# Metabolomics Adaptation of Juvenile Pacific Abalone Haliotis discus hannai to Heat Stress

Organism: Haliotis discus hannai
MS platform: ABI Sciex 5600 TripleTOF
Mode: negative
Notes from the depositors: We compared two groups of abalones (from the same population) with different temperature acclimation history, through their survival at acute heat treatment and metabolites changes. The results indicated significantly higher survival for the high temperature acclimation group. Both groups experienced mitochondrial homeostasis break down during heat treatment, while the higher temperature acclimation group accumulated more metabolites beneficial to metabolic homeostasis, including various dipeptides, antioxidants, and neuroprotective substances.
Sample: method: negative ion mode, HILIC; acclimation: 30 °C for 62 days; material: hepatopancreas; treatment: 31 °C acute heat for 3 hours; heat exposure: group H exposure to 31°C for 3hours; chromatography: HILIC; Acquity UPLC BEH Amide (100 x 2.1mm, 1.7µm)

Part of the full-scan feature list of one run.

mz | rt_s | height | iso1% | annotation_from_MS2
375.056 | 38 | 2.9e3 | - |
147.020 | 38 | 2.7e3 | - |
89.970 | 38 | 2.3e3 | - |
334.222 | 39 | 3.8e5 | - |
357.297 | 39 | 1.3e5 | - |
248.093 | 39 | 6.0e4 | 24 |
476.327 | 39 | 5.5e4 | - |
182.055 | 39 | 1.5e4 | - |
721.540 | 40 | 3.8e7 | 34 |
331.279 | 40 | 5.4e5 | 23 |
333.295 | 40 | 1.6e5 | - |
719.523 | 40 | 9.1e4 | - |
767.528 | 40 | 4.9e4 | 53 |
842.529 | 40 | 4.3e4 | - |
769.539 | 40 | 3.6e4 | - |
323.311 | 40 | 1.7e4 | - |
279.080 | 40 | 8.2e3 | - |
329.264 | 41 | 3.4e6 | 19 |
309.295 | 41 | 2.5e6 | 17 |
276.104 | 41 | 2.0e5 | - |
315.248 | 41 | 2.0e5 | - |
403.049 | 41 | 1.2e5 | 26 |
417.096 | 41 | 8.9e4 | 21 |
426.251 | 41 | 2.6e4 | 19 |
424.237 | 41 | 2.4e4 | 33 |
376.089 | 41 | 1.5e4 | - |
400.234 | 41 | 1.4e4 | - |
735.517 | 41 | 1.4e4 | 53 |
282.058 | 41 | 1.3e4 | - |
298.124 | 41 | 9.5e3 | - |
336.070 | 41 | 7.9e3 | - |
698.502 | 41 | 3.8e3 | - |
303.248 | 41 | 1.3e7 | 17 |
307.278 | 41 | 9.5e5 | 22 |
305.263 | 41 | 8.1e5 | 19 |
295.279 | 41 | 2.1e5 | 20 |
175.047 | 41 | 1.9e5 | - |
103.059 | 41 | 1.7e5 | - |
259.256 | 41 | 8.3e4 | - |
254.993 | 41 | 8.1e4 | - |
254.027 | 41 | 7.8e4 | - |
256.041 | 41 | 6.9e4 | - |
232.040 | 41 | 6.9e4 | - |
348.053 | 41 | 3.9e4 | - |
362.070 | 41 | 3.3e4 | - |
408.225 | 41 | 3.2e4 | - |
262.124 | 41 | 3.0e4 | - |
454.210 | 41 | 2.8e4 | - |
490.104 | 41 | 2.2e4 | - |
284.109 | 41 | 1.7e4 | - |
205.206 | 41 | 1.3e4 | - |
371.206 | 41 | 1.2e4 | - |
489.345 | 41 | 1.2e4 | - |
474.108 | 41 | 1.1e4 | - |
475.104 | 41 | 6.8e3 | - |
430.281 | 41 | 6.7e3 | - |
604.215 | 41 | 4.7e3 | - |
301.233 | 42 | 1.5e7 | 18 |
281.263 | 42 | 1.4e7 | 14 |
283.277 | 42 | 2.2e6 | 20 |
264.139 | 42 | 8.2e4 | - |
260.108 | 42 | 6.3e4 | - |
133.997 | 42 | 4.6e4 | - |
230.060 | 42 | 4.4e4 | - |
176.010 | 42 | 4.3e4 | - |
258.093 | 42 | 4.2e4 | - |
316.136 | 42 | 3.0e4 | - |
398.254 | 42 | 2.8e4 | - |
246.092 | 42 | 2.4e4 | - |
527.160 | 42 | 2.3e4 | - |
460.093 | 42 | 2.2e4 | 35 |
398.072 | 42 | 2.1e4 | - |
325.199 | 42 | 1.8e4 | - |
404.267 | 42 | 1.8e4 | - |
438.214 | 42 | 1.7e4 | - |
334.037 | 42 | 1.6e4 | - |
640.312 | 42 | 1.4e4 | - |
310.090 | 42 | 1.4e4 | - |
396.144 | 42 | 1.3e4 | - |
107.055 | 42 | 1.3e4 | - |
444.265 | 42 | 1.2e4 | 45 |
157.095 | 42 | 8.6e3 | - |
596.282 | 42 | 5.9e3 | - |
570.302 | 42 | 5.6e3 | - |
124.013 | 42 | 3.6e3 | - |
296.109 | 42 | 3.0e3 | - |
275.215 | 43 | 5.9e6 | 16 |
279.247 | 43 | 3.6e6 | 15 |
267.247 | 43 | 2.4e5 | - |
280.077 | 43 | 1.5e5 | - |
737.535 | 43 | 1.4e5 | 39 |
376.233 | 43 | 8.3e4 | 21 |
216.043 | 43 | 7.4e4 | - |
288.104 | 43 | 5.4e4 | - |
231.222 | 43 | 5.3e4 | - |
250.123 | 43 | 3.5e4 | - |
151.047 | 43 | 2.5e4 | - |
366.097 | 43 | 2.2e4 | - |
426.104 | 43 | 1.7e4 | - |
460.260 | 43 | 1.2e4 | - |
384.055 | 43 | 1.0e4 | - |
710.465 | 43 | 7.1e3 | 48 |
326.203 | 43 | 6.8e3 | - |
595.297 | 43 | 5.5e3 | - |
255.246 | 43 | 1.4e7 | 13 |
277.231 | 43 | 5.0e6 | 16 |
253.229 | 43 | 2.2e6 | 16 |
163.048 | 43 | 1.8e6 | 8 |
91.060 | 43 | 1.2e6 | 6 |
372.235 | 43 | 4.0e5 | 26 |
367.234 | 43 | 2.6e5 | - |
292.077 | 43 | 1.8e5 | - |
476.089 | 43 | 5.0e4 | - |
293.084 | 43 | 2.7e4 | - |
377.070 | 43 | 1.9e4 | - |
442.249 | 43 | 1.8e4 | - |
440.230 | 43 | 1.4e4 | - |
302.120 | 43 | 1.4e4 | - |
174.040 | 43 | 1.3e4 | - |
243.207 | 43 | 1.2e4 | - |
480.225 | 43 | 8.8e3 | - |
273.198 | 43 | 8.6e3 | - |
469.249 | 43 | 8.1e3 | - |
588.288 | 43 | 5.6e3 | - |
148.046 | 43 | 3.5e3 | - |
241.230 | 44 | 1.5e6 | 15 |
202.027 | 44 | 4.9e5 | 8 |
358.218 | 44 | 3.2e5 | - |
251.213 | 44 | 1.9e5 | - |
362.253 | 44 | 1.1e5 | - |
419.228 | 44 | 4.9e4 | - |
492.325 | 44 | 3.9e4 | - |
286.230 | 44 | 3.4e4 | - |
597.267 | 44 | 2.9e4 | 42 |
498.316 | 44 | 1.4e4 | - |
167.986 | 44 | 1.1e4 | - |
182.002 | 44 | 9.2e3 | - |
312.184 | 44 | 5.6e3 | - |
446.278 | 44 | 3.5e3 | - |
227.213 | 44 | 2.3e7 | 12 |
225.197 | 44 | 9.7e5 | 14 |
767.525 | 44 | 1.8e5 | 49 |
769.538 | 44 | 1.2e5 | 53 |
175.026 | 44 | 3.4e4 | - |
257.045 | 44 | 2.2e4 | - |
266.062 | 44 | 1.7e4 | - |
480.121 | 44 | 1.5e4 | - |
496.268 | 44 | 1.4e4 | - |
581.270 | 44 | 6.5e3 | - |
495.259 | 44 | 4.5e3 | - |
502.102 | 44 | 3.6e3 | - |
89.969 | 44 | 3.4e3 | - |
317.228 | 45 | 7.3e5 | - |
343.244 | 45 | 3.9e4 | - |
323.273 | 45 | 2.8e4 | - |
278.063 | 45 | 2.1e4 | 27 |
743.525 | 45 | 1.9e4 | - |
742.505 | 45 | 9.5e3 | - |
322.262 | 45 | 8.1e3 | - |
218.023 | 46 | 1.8e5 | 9 | C6H8N3O4S-
207.148 | 46 | 5.1e4 | - |
345.260 | 46 | 4.1e4 | - |
136.997 | 46 | 2.6e4 | - |
208.036 | 46 | 8.2e3 | - |
528.334 | 46 | 2.9e3 | - |
119.618 | 46 | 2.8e3 | - |
291.210 | 46 | 1.2e5 | 20 |
293.225 | 46 | 1.1e5 | - |
315.212 | 46 | 1.1e5 | 21 |
329.191 | 46 | 6.1e4 | - |
289.194 | 46 | 5.3e4 | - |
269.226 | 46 | 2.7e4 | - |
172.048 | 46 | 2.2e4 | - |
257.950 | 46 | 2.0e4 | - |
344.077 | 46 | 7.6e3 | - |
233.165 | 46 | 6.3e3 | - |
259.947 | 46 | 5.6e3 | - |
352.041 | 46 | 4.1e3 | - |
433.352 | 46 | 2.8e3 | - |
129.062 | 47 | 5.2e6 | 5 |
319.242 | 47 | 2.5e5 | 23 |
337.253 | 47 | 1.0e5 | 11 |
297.256 | 47 | 6.7e4 | 20 |
331.206 | 47 | 6.3e4 | - |
296.073 | 47 | 5.8e4 | - |
101.065 | 47 | 5.2e4 | - |
299.049 | 47 | 4.2e4 | 19 |
157.130 | 47 | 4.1e4 | - |
171.146 | 47 | 2.8e4 | - |
361.255 | 47 | 2.8e4 | - |
155.078 | 47 | 1.6e4 | - |
85.033 | 47 | 1.5e4 | - |
306.194 | 47 | 1.1e4 | - |
357.222 | 47 | 1.1e4 | - |
307.207 | 47 | 1.0e4 | - |
497.276 | 47 | 9.3e3 | - |
313.194 | 47 | 9.0e3 | - |
363.270 | 47 | 8.5e3 | - |
779.512 | 47 | 6.9e3 | - |
159.019 | 47 | 5.5e3 | - |
